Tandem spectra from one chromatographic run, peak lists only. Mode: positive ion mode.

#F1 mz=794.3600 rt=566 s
777.267  33.3%; 776.221  79.6%; 767.518  23.4%; 766.278  49.4%; 624.323  31.0%; 609.311  42.9%; 608.270  100.0%; 507.135  24.4%; 396.166  23.5%; 339.100  26.3%

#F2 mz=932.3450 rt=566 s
915.368  11.7%; 762.344  60.6%; 722.187  8.1%; 721.257  33.7%; 703.265  17.6%; 552.316  67.7%; 551.132  7.9%; 496.194  31.8%; 495.160  100.0%; 382.185  12.1%

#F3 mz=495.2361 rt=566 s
467.195  36.1%; 466.192  29.0%; 438.278  13.1%; 437.173  28.8%; 383.142  17.9%; 382.216  100.0%; 381.113  14.2%; 269.141  23.6%; 227.004  18.3%; 212.128  49.1%

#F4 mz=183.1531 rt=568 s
155.968  7.0%; 155.122  100.0%; 139.097  3.1%; 138.148  87.1%; 127.133  10.1%; 70.078  5.7%

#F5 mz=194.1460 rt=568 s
167.113  14.2%; 166.146  100.0%; 165.173  24.0%; 153.030  10.4%; 152.085  67.3%; 151.065  22.3%; 138.046  47.2%; 124.111  9.0%; 109.965  7.2%; 98.136  13.0%

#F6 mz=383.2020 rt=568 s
296.098  6.4%; 287.049  16.8%; 286.123  100.0%; 280.124  3.3%; 268.126  5.7%; 211.150  6.4%; 173.092  15.2%; 171.069  7.3%; 142.031  3.0%

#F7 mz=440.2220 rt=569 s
423.218  7.4%; 422.229  36.6%; 383.194  7.7%; 326.084  16.2%; 325.128  99.6%; 287.239  14.9%; 286.175  100.0%; 268.040  13.2%; 170.989  7.6%; 154.985  7.2%

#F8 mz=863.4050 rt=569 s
846.353  26.5%; 845.407  100.0%; 835.323  12.1%; 827.402  9.6%; 819.404  5.3%; 801.325  5.8%; 750.397  3.1%; 732.301  5.1%; 653.387  3.6%; 578.299  4.6%

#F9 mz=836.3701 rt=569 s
818.379  9.0%; 721.355  14.3%; 667.312  19.5%; 666.291  40.3%; 551.307  8.6%; 456.184  43.3%; 438.251  16.6%; 400.158  23.4%; 399.144  100.0%; 286.113  15.2%

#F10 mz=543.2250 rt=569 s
526.127  76.6%; 525.137  100.0%; 524.180  57.5%; 516.149  32.6%; 515.257  80.3%; 507.246  88.3%; 499.181  21.7%; 498.208  34.6%; 497.231  17.7%; 477.102  73.2%

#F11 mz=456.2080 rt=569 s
438.144  27.2%; 428.255  12.3%; 399.247  15.2%; 342.147  6.8%; 341.237  72.0%; 286.976  22.2%; 286.076  100.0%; 284.168  7.8%; 171.112  11.2%; 143.088  6.8%

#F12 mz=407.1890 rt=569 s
390.194  22.1%; 389.182  100.0%; 345.099  11.6%; 344.133  37.3%; 280.033  3.8%; 279.077  19.4%; 278.207  2.3%; 261.084  7.6%; 233.061  2.4%

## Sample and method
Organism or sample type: Trichophyton erinacei
Acquired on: Orbitrap Fusion
Extract: HP-20 resin, acetone eluate
Strain: IMI 101051
Medium: Sabouraud dextrose broth
Material: culture broth extract
Dataset: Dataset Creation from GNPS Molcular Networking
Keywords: Hedgehog, Trichophyton, Benzylpenicillin
MassIVE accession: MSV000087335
